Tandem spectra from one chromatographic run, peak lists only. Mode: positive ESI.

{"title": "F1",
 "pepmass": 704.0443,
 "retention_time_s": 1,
 "mass_to_charge": [84.0825, 582.0253, 602.0179, 622.0323, 644.0084, 645.0189],
 "relInt": [74, 37, 104, 39, 999, 123]}

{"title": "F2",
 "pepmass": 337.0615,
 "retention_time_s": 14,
 "mass_to_charge": [132.0029, 138.0522, 146.0190, 160.0338, 175.0452, 178.0088, 203.0765, 204.0243, 217.0570, 221.0186, 221.0511, 221.0874, 233.0520, 235.0658, 261.0428, 279.0566, 280.0602, 337.0621],
 "relInt": [518, 136, 320, 129, 306, 352, 320, 761, 90, 172, 111, 103, 217, 92, 99, 826, 86, 999]}

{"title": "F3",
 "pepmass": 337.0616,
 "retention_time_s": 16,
 "mass_to_charge": [132.0037, 138.0516, 146.0184, 160.0353, 175.0452, 178.0092, 182.0444, 189.0603, 203.0445, 203.0768, 204.0240, 217.0561, 221.0183, 221.0498, 233.0516, 261.0458, 279.0567, 337.0607],
 "relInt": [419, 103, 315, 122, 191, 316, 102, 83, 84, 280, 670, 131, 80, 75, 196, 91, 669, 999]}

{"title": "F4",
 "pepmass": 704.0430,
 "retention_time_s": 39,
 "mass_to_charge": [517.9934, 602.0236, 603.0247, 622.0271, 644.0121, 645.0093],
 "relInt": [48, 174, 56, 63, 999, 134]}

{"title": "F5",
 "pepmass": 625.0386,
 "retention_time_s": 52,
 "mass_to_charge": [393.9716, 455.9867, 475.9944, 477.9892, 540.0065, 558.0166, 622.0288, 623.0316],
 "relInt": [23, 21, 26, 44, 122, 39, 999, 188]}

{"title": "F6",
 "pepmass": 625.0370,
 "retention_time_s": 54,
 "mass_to_charge": [393.9707, 455.9875, 475.9942, 477.9890, 540.0059, 558.0168, 622.0284, 623.0317],
 "relInt": [23, 24, 23, 46, 115, 37, 999, 193]}

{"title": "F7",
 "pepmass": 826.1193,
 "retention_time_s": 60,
 "mass_to_charge": [188.0704, 189.0719, 205.0962, 206.1013, 540.0009, 622.0279, 623.0328, 624.0328],
 "relInt": [343, 52, 140, 34, 27, 999, 132, 26]}

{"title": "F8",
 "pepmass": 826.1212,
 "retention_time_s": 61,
 "mass_to_charge": [188.0705, 189.0739, 205.0975, 622.0305, 623.0302],
 "relInt": [319, 43, 122, 999, 133]}

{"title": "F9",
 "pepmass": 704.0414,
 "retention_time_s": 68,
 "mass_to_charge": [582.0203, 602.0198, 622.0200, 644.0103, 645.0115, 646.0045],
 "relInt": [45, 128, 46, 999, 149, 70]}

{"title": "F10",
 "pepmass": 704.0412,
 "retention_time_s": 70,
 "mass_to_charge": [84.0807, 602.0353, 622.0228, 644.0099, 645.0110, 685.9779],
 "relInt": [78, 46, 46, 999, 131, 48]}

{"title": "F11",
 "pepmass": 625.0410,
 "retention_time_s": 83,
 "mass_to_charge": [393.9706, 455.9878, 475.9938, 477.9897, 540.0063, 558.0170, 622.0287, 623.0314],
 "relInt": [27, 24, 26, 48, 115, 41, 999, 197]}

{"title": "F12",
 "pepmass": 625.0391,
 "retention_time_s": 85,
 "mass_to_charge": [393.9711, 455.9885, 475.9942, 477.9897, 540.0068, 558.0177, 622.0287, 623.0317],
 "relInt": [25, 21, 24, 45, 114, 40, 999, 178]}

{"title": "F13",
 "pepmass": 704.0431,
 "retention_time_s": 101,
 "mass_to_charge": [602.0219, 622.0330, 644.0090, 645.0145, 685.9707],
 "relInt": [170, 53, 999, 199, 50]}

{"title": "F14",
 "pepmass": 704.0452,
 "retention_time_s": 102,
 "mass_to_charge": [84.0795, 115.0370, 602.0256, 622.0300, 644.0093, 645.0190],
 "relInt": [101, 49, 196, 83, 999, 196]}

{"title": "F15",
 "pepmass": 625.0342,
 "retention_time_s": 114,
 "mass_to_charge": [393.9713, 455.9890, 475.9950, 477.9901, 540.0056, 558.0163, 622.0289, 623.0317],
 "relInt": [25, 23, 25, 49, 122, 39, 999, 186]}

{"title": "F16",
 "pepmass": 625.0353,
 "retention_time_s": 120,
 "mass_to_charge": [393.9713, 455.9883, 475.9953, 477.9899, 540.0061, 558.0159, 622.0289, 623.0317],
 "relInt": [30, 23, 29, 49, 127, 38, 999, 185]}

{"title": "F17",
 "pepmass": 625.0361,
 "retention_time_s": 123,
 "mass_to_charge": [393.9700, 455.9886, 475.9941, 477.9899, 540.0056, 558.0162, 622.0286, 623.0315],
 "relInt": [23, 25, 24, 51, 120, 37, 999, 192]}

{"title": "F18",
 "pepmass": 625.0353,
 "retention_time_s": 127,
 "mass_to_charge": [393.9714, 455.9863, 475.9938, 477.9895, 540.0060, 558.0175, 622.0288, 623.0317],
 "relInt": [27, 21, 27, 50, 118, 41, 999, 191]}

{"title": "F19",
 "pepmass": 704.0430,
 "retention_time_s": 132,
 "mass_to_charge": [602.0198, 644.0096, 645.0081, 685.9924],
 "relInt": [40, 999, 130, 51]}

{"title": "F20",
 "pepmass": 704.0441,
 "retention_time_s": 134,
 "mass_to_charge": [84.0798, 582.0316, 622.0273, 644.0084, 645.0177],
 "relInt": [59, 49, 63, 999, 273]}

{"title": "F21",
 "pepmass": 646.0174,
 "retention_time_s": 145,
 "mass_to_charge": [232.9859, 622.0292, 644.0088],
 "relInt": [100, 51, 999]}

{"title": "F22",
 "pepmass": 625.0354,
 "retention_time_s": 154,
 "mass_to_charge": [393.9704, 455.9877, 475.9929, 477.9902, 540.0056, 558.0168, 622.0289, 623.0315],
 "relInt": [27, 23, 23, 45, 125, 36, 999, 196]}

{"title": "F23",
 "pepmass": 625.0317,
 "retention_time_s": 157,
 "mass_to_charge": [393.9700, 455.9874, 475.9939, 477.9891, 540.0059, 558.0168, 622.0287, 623.0314],
 "relInt": [25, 23, 26, 48, 126, 41, 999, 186]}

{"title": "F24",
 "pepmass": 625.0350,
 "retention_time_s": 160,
 "mass_to_charge": [393.9709, 455.9864, 475.9944, 477.9895, 540.0062, 558.0169, 622.0289, 623.0322],
 "relInt": [26, 22, 25, 45, 119, 39, 999, 195]}

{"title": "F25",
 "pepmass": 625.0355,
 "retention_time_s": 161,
 "mass_to_charge": [393.9724, 455.9868, 475.9941, 477.9887, 540.0066, 558.0170, 622.0289, 623.0314],
 "relInt": [26, 22, 23, 45, 118, 37, 999, 185]}

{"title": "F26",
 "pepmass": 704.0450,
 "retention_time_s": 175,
 "mass_to_charge": [602.0237, 622.0281, 644.0094, 645.0137],
 "relInt": [78, 47, 999, 116]}

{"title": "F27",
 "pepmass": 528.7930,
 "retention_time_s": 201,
 "mass_to_charge": [159.0914, 175.1166, 187.1424, 188.1484, 199.1082, 215.1399, 225.1705, 330.1651, 345.2245, 346.7059, 355.7013, 356.2040, 364.2133, 364.7148, 365.2198, 383.2004, 484.2948, 528.7940],
 "relInt": [52, 59, 578, 83, 158, 78, 54, 62, 123, 57, 183, 70, 999, 336, 59, 74, 57, 616]}

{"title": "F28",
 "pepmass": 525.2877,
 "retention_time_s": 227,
 "mass_to_charge": [136.0760, 241.1281, 307.1346, 470.2480, 510.7691, 525.2896],
 "relInt": [154, 78, 54, 75, 53, 999]}

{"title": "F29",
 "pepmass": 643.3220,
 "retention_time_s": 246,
 "mass_to_charge": [86.0971, 110.0716, 158.0903, 173.1287, 174.1288, 201.0868, 201.1225, 229.1130, 252.1108, 305.1715, 322.1837, 323.1909, 365.1881, 451.2285, 478.2705, 565.2689, 580.2744, 602.0208],
 "relInt": [113, 253, 65, 999, 138, 94, 388, 52, 88, 80, 154, 92, 59, 72, 54, 57, 73, 88]}

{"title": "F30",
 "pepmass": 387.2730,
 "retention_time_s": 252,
 "mass_to_charge": [149.0134, 178.1203, 179.1243, 205.1303, 206.1370, 213.0558, 214.0598, 223.1360, 227.1049],
 "relInt": [25, 254, 33, 999, 95, 113, 35, 31, 27]}

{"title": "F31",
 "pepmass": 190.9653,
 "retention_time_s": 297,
 "mass_to_charge": [84.9855, 86.9990, 99.0002, 108.9844, 109.9888, 110.9836, 120.9617, 122.9562, 128.0006, 129.0095, 135.0453, 139.0057, 144.9591, 146.9574, 162.9693, 172.9566, 173.9616, 174.9536],
 "relInt": [98, 31, 36, 130, 33, 52, 85, 52, 34, 50, 59, 72, 66, 99, 57, 999, 91, 374]}

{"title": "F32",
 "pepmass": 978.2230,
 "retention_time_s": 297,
 "mass_to_charge": [357.2028, 358.2088, 359.2129, 375.2082, 644.0112, 645.0148, 646.0120],
 "relInt": [541, 124, 47, 45, 999, 114, 37]}

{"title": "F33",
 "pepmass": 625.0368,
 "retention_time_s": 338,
 "mass_to_charge": [393.9702, 455.9879, 475.9933, 477.9892, 540.0057, 558.0165, 622.0283, 623.0312],
 "relInt": [24, 22, 24, 42, 125, 38, 999, 199]}

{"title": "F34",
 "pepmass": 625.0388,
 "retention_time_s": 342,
 "mass_to_charge": [393.9707, 455.9883, 475.9953, 477.9892, 540.0060, 558.0153, 622.0283, 623.0312],
 "relInt": [29, 25, 24, 45, 124, 37, 999, 185]}

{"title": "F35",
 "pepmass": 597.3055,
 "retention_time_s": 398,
 "mass_to_charge": [98.9852, 105.0692, 135.1149, 155.0080, 175.1504, 263.2373, 337.2739, 338.2781],
 "relInt": [43, 50, 76, 201, 65, 89, 999, 261]}

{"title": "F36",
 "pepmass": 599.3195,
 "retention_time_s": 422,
 "mass_to_charge": [95.0878, 98.9827, 135.1112, 152.0709, 155.0097, 265.2554, 335.0697, 335.1941, 339.2902, 340.2913, 341.2877],
 "relInt": [48, 71, 46, 45, 105, 52, 73, 43, 999, 291, 41]}

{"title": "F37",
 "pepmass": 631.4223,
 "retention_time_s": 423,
 "mass_to_charge": [317.1780, 318.1830, 319.2204, 335.1893, 336.1929, 337.1921, 353.1996, 354.2023, 355.2085, 371.2056, 595.4041, 596.4076],
 "relInt": [359, 87, 20, 999, 190, 50, 724, 134, 20, 24, 44, 22]}

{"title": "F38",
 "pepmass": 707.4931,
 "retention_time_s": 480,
 "mass_to_charge": [89.0600, 644.0026, 707.4926],
 "relInt": [19, 31, 999]}

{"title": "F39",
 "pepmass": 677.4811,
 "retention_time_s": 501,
 "mass_to_charge": [373.2135, 677.4818],
 "relInt": [44, 999]}

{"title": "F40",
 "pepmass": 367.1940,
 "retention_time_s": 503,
 "mass_to_charge": [97.9686, 133.0325, 137.0287, 165.0550, 169.0615, 173.0674, 205.0321, 209.0504, 227.0591, 231.0700, 237.0796, 249.0791, 259.1054, 313.2010, 367.1952],
 "relInt": [79, 70, 50, 54, 55, 55, 66, 67, 112, 61, 66, 52, 52, 49, 999]}

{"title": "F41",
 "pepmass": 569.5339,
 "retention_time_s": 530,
 "mass_to_charge": [77.0062, 80.9480, 121.0665, 123.1182, 209.0748, 299.2398, 315.1907, 317.2471, 441.2929, 513.2910, 536.3411, 551.5177, 552.5151, 569.5328],
 "relInt": [36, 57, 41, 51, 40, 44, 35, 59, 36, 67, 40, 74, 39, 999]}

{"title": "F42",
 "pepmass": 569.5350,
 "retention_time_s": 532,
 "mass_to_charge": [95.0160, 127.0926, 195.0999, 197.0824, 209.0766, 235.1335, 267.1190, 295.2762, 317.2440, 331.3032, 535.3335, 551.5204, 552.5284, 569.5308],
 "relInt": [45, 44, 56, 56, 70, 43, 57, 59, 45, 51, 136, 108, 43, 999]}

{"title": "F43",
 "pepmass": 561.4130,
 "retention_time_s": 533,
 "mass_to_charge": [339.2491, 559.1322, 559.4036, 561.4118],
 "relInt": [44, 999, 88, 685]}

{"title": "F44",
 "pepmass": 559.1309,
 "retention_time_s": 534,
 "mass_to_charge": [223.0637, 224.0665, 225.0422, 225.0600, 227.0407, 281.1716, 285.0086, 287.0047, 299.0608, 301.0581, 339.2560, 355.0774, 356.0702, 357.0663, 358.0655, 373.1083, 559.1312],
 "relInt": [44, 18, 29, 30, 26, 23, 42, 18, 20, 29, 16, 18, 31, 50, 19, 18, 999]}

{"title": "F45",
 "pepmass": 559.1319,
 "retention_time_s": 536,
 "mass_to_charge": [223.0595, 224.0610, 225.0554, 226.0461, 286.0108, 287.0091, 301.0675, 302.0599, 355.0646, 356.0728, 357.0663, 358.0699, 557.3888, 559.1324],
 "relInt": [71, 39, 44, 36, 25, 49, 30, 39, 48, 33, 72, 57, 23, 999]}

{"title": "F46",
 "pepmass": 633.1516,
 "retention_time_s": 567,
 "mass_to_charge": [223.0633, 224.0625, 225.0603, 267.0006, 268.9951, 299.0609, 300.0604, 301.0607, 355.0696, 356.0728, 357.0700, 358.0702, 360.0334, 361.0264, 372.1012, 373.0969, 374.1007, 633.1481],
 "relInt": [42, 26, 25, 14, 15, 31, 16, 19, 34, 42, 87, 24, 14, 21, 14, 22, 23, 999]}

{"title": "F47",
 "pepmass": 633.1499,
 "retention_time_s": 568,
 "mass_to_charge": [149.0443, 223.0632, 224.0628, 225.0441, 225.0619, 285.0103, 286.0102, 287.0108, 299.0617, 301.0583, 355.0670, 356.0684, 357.0683, 358.0723, 361.0262, 372.1053, 373.0988, 633.1493],
 "relInt": [21, 50, 29, 26, 35, 39, 19, 25, 44, 55, 53, 44, 110, 37, 35, 19, 24, 999]}

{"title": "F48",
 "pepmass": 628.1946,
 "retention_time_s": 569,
 "mass_to_charge": [73.0469, 223.0641, 224.0628, 225.0441, 266.9995, 281.0525, 285.0097, 297.0820, 299.0614, 300.0621, 301.0590, 355.0699, 356.0706, 357.0683, 359.0272, 360.0319, 371.1010, 429.0879],
 "relInt": [92, 466, 128, 197, 136, 154, 332, 109, 393, 115, 80, 999, 289, 167, 150, 86, 203, 114]}

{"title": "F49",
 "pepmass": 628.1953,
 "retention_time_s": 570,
 "mass_to_charge": [73.0474, 223.0637, 225.0453, 266.9980, 281.0536, 285.0112, 286.0115, 297.0857, 299.0600, 300.0612, 301.0608, 341.0168, 355.0701, 356.0717, 357.0679, 359.0310, 371.1020, 372.1005],
 "relInt": [92, 655, 167, 115, 153, 303, 94, 114, 402, 160, 93, 109, 999, 249, 200, 222, 223, 88]}

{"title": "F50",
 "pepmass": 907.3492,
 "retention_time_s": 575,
 "mass_to_charge": [283.0213, 907.3497],
 "relInt": [36, 999]}

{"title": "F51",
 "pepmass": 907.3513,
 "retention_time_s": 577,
 "mass_to_charge": [283.0221, 907.3507],
 "relInt": [57, 999]}

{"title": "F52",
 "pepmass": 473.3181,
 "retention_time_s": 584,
 "mass_to_charge": [140.0694, 184.8887, 249.0675, 250.0728, 305.0902, 305.1313, 306.1355, 307.1388, 361.1925, 362.1961, 363.2049, 417.2558, 418.2525, 471.3351, 473.3224],
 "relInt": [26, 44, 236, 30, 27, 639, 145, 24, 999, 324, 24, 200, 63, 29, 34]}

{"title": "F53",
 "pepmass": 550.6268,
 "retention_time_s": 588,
 "mass_to_charge": [80.9463, 109.1004, 223.0702, 550.6312],
 "relInt": [43, 26, 34, 999]}

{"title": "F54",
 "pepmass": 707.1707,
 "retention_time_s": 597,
 "mass_to_charge": [223.0594, 224.0611, 225.0650, 281.0478, 287.0096, 299.0729, 355.0695, 357.0711, 361.0223, 431.0905, 705.4654, 707.1676],
 "relInt": [36, 30, 26, 29, 39, 26, 53, 67, 73, 33, 26, 999]}

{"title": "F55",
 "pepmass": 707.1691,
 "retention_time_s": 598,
 "mass_to_charge": [223.0638, 225.0584, 285.0107, 299.0617, 300.0591, 301.0592, 343.0148, 355.0689, 356.0667, 357.0686, 358.0674, 359.0292, 361.0278, 371.1006, 373.0980, 431.0793, 432.0894, 707.1684],
 "relInt": [55, 23, 38, 37, 19, 47, 27, 59, 48, 80, 33, 31, 26, 22, 22, 22, 22, 999]}

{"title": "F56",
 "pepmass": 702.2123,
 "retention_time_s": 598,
 "mass_to_charge": [223.0622, 225.0448, 281.0506, 285.0091, 297.0832, 299.0606, 300.0634, 341.0186, 355.0700, 356.0702, 357.0674, 359.0290, 360.0292, 361.0280, 371.1006, 372.1043, 429.0879, 430.0858],
 "relInt": [368, 96, 176, 267, 95, 471, 113, 169, 999, 308, 195, 439, 120, 94, 292, 113, 227, 98]}

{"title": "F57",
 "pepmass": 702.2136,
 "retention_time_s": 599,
 "mass_to_charge": [73.0469, 223.0638, 224.0649, 225.0429, 267.0001, 281.0497, 285.0106, 299.0634, 300.0617, 341.0178, 355.0691, 356.0698, 357.0693, 359.0274, 360.0307, 371.0993, 429.0889, 430.0902],
 "relInt": [95, 400, 101, 145, 135, 188, 375, 444, 125, 143, 999, 360, 216, 366, 180, 244, 149, 103]}

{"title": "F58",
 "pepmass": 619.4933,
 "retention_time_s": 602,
 "mass_to_charge": [289.9416, 291.9379, 331.9536, 351.9581, 353.9558, 373.9646, 393.9707, 395.9668, 413.9754, 415.9728, 455.9889, 457.9851, 475.9933, 477.9897, 540.0052, 541.0096, 558.0180, 559.0222],
 "relInt": [73, 49, 123, 80, 56, 55, 208, 37, 133, 133, 183, 66, 208, 393, 999, 99, 326, 36]}

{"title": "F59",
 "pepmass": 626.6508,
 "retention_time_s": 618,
 "mass_to_charge": [190.8989, 289.9455, 342.7720, 355.0717, 394.9763, 456.9880, 457.9983, 476.9914, 478.9973, 479.9911, 541.0094, 542.0189, 559.0118, 560.0264, 622.0262, 623.0324, 624.0328, 625.0268],
 "relInt": [64, 44, 45, 73, 41, 65, 41, 62, 44, 55, 194, 68, 48, 45, 51, 897, 999, 130]}

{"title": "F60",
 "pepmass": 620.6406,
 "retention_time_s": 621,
 "mass_to_charge": [269.9332, 287.9471, 289.9418, 291.9408, 331.9539, 351.9608, 373.9654, 393.9702, 395.9661, 413.9760, 415.9721, 455.9862, 457.9866, 475.9919, 477.9892, 540.0063, 541.0092, 558.0174],
 "relInt": [40, 38, 74, 37, 118, 95, 43, 211, 41, 119, 155, 177, 70, 197, 358, 999, 131, 317]}

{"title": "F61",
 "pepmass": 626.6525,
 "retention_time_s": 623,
 "mass_to_charge": [190.9009, 223.0655, 268.9864, 284.8147, 312.9472, 331.9537, 336.9433, 355.0701, 393.9708, 394.9748, 477.9984, 539.9994, 541.0142, 542.0202, 622.0246, 623.0325, 624.0339, 625.0325],
 "relInt": [116, 42, 36, 38, 48, 96, 42, 39, 44, 39, 41, 40, 133, 63, 63, 999, 857, 135]}

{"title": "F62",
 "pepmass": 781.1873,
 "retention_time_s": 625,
 "mass_to_charge": [223.0640, 284.8140, 285.0090, 299.0632, 300.0652, 301.0628, 355.0671, 356.0738, 357.0678, 358.0674, 359.0253, 360.0299, 361.0268, 372.1009, 373.0983, 429.0829, 431.0888, 781.1859],
 "relInt": [48, 23, 28, 63, 45, 45, 119, 86, 139, 35, 37, 27, 38, 34, 40, 29, 36, 999]}

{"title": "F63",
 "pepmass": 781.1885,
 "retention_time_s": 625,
 "mass_to_charge": [223.0630, 225.0444, 285.0102, 287.0059, 299.0618, 300.0609, 301.0586, 355.0711, 356.0699, 357.0677, 358.0668, 359.0269, 360.0266, 361.0261, 371.1012, 372.0990, 431.0878, 781.1872],
 "relInt": [48, 45, 44, 25, 72, 31, 64, 123, 104, 118, 63, 41, 45, 47, 30, 41, 32, 999]}

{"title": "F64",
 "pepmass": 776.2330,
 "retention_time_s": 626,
 "mass_to_charge": [223.0635, 225.0423, 281.0522, 285.0089, 299.0613, 300.0626, 341.0175, 355.0692, 356.0710, 357.0659, 359.0276, 360.0276, 371.1002, 372.1014, 373.0954, 429.0892, 430.0904, 445.1179],
 "relInt": [285, 113, 195, 213, 410, 112, 145, 999, 404, 167, 353, 111, 318, 118, 80, 302, 96, 82]}

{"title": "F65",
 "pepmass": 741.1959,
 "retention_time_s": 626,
 "mass_to_charge": [73.0482, 147.0650, 149.0448, 167.0544, 221.0838, 225.0425, 239.0951, 281.0494, 299.0612, 300.0628, 301.0603, 341.0189, 344.9757, 355.0714, 359.0295, 360.0287, 361.0300, 415.0361],
 "relInt": [143, 190, 254, 393, 189, 248, 392, 320, 999, 299, 182, 256, 175, 211, 621, 192, 142, 277]}

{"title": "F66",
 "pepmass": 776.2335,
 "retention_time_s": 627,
 "mass_to_charge": [167.0561, 223.0645, 281.0508, 285.0092, 297.0822, 299.0607, 300.0620, 301.0576, 341.0182, 355.0692, 356.0701, 357.0671, 359.0278, 360.0290, 371.1018, 372.1009, 429.0879, 430.0890],
 "relInt": [97, 258, 213, 214, 90, 386, 107, 90, 133, 999, 313, 131, 360, 106, 268, 95, 181, 99]}

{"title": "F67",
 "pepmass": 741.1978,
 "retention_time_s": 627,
 "mass_to_charge": [147.0657, 149.0457, 167.0569, 221.0835, 225.0403, 239.0937, 281.0520, 282.0498, 299.0621, 300.0618, 341.0188, 343.0133, 344.9782, 355.0670, 359.0249, 360.0266, 415.0351, 417.0320],
 "relInt": [150, 169, 231, 204, 202, 279, 252, 122, 999, 293, 142, 81, 140, 226, 378, 99, 206, 86]}

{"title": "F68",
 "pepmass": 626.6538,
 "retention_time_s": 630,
 "mass_to_charge": [164.9239, 190.8984, 225.0415, 393.9722, 455.9848, 456.9812, 476.9929, 477.9912, 478.9964, 540.0173, 541.0123, 542.0115, 559.0247, 560.0356, 622.0176, 623.0334, 624.0339, 625.0357],
 "relInt": [41, 76, 39, 49, 39, 56, 40, 38, 48, 48, 104, 78, 41, 38, 47, 863, 999, 92]}

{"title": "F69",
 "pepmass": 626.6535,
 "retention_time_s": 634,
 "mass_to_charge": [123.0423, 190.8988, 223.0642, 299.0622, 355.0751, 395.9781, 456.9943, 476.9898, 477.9887, 478.9885, 540.0048, 541.0042, 542.0089, 559.0224, 622.0372, 623.0331, 624.0347, 625.0334],
 "relInt": [45, 64, 41, 63, 40, 73, 52, 58, 50, 70, 97, 121, 97, 50, 92, 999, 949, 140]}

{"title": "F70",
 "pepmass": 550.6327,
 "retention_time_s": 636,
 "mass_to_charge": [142.9384, 211.0935, 223.0920, 298.3394, 548.0447, 550.6311],
 "relInt": [48, 41, 42, 51, 65, 999]}

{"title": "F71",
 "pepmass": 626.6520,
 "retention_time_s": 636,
 "mass_to_charge": [124.0861, 153.0529, 190.9021, 246.9179, 355.0699, 416.9661, 456.9959, 457.9979, 477.9929, 478.9944, 541.0070, 542.0103, 558.0217, 559.0192, 560.0219, 623.0311, 624.0349, 625.0320],
 "relInt": [67, 45, 107, 51, 66, 45, 73, 80, 73, 55, 261, 139, 43, 72, 53, 999, 986, 141]}

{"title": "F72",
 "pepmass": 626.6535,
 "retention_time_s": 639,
 "mass_to_charge": [190.9017, 208.9102, 355.0700, 394.9726, 395.9769, 413.9775, 415.9796, 456.9962, 477.9890, 478.9854, 479.9869, 541.0110, 542.0101, 559.0305, 622.0323, 623.0328, 624.0327, 625.0352],
 "relInt": [93, 41, 70, 77, 54, 42, 51, 55, 79, 68, 42, 129, 116, 45, 63, 999, 954, 145]}

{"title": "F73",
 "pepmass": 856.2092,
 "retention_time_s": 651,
 "mass_to_charge": [223.0634, 299.0597, 300.0597, 301.0618, 355.0692, 356.0702, 357.0660, 358.0714, 359.0259, 359.0651, 361.0240, 371.0976, 372.1083, 373.0989, 431.0888, 432.0885, 447.1129, 856.2058],
 "relInt": [86, 113, 192, 165, 427, 383, 464, 166, 101, 115, 180, 87, 88, 116, 127, 94, 92, 999]}

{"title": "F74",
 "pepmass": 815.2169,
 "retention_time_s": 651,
 "mass_to_charge": [149.0446, 167.0559, 221.0839, 225.0438, 239.0959, 266.9999, 281.0480, 285.0083, 286.0117, 299.0605, 300.0609, 341.0138, 355.0691, 356.0714, 357.0679, 359.0295, 373.0763, 415.0334],
 "relInt": [112, 116, 168, 228, 401, 124, 150, 229, 101, 420, 154, 147, 999, 342, 232, 168, 80, 150]}

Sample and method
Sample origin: Homo sapiens
Mass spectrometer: maXis
Mdd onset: After HIV
Clinical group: HIV+, Lifetime MDD
Material: blood plasma
Project: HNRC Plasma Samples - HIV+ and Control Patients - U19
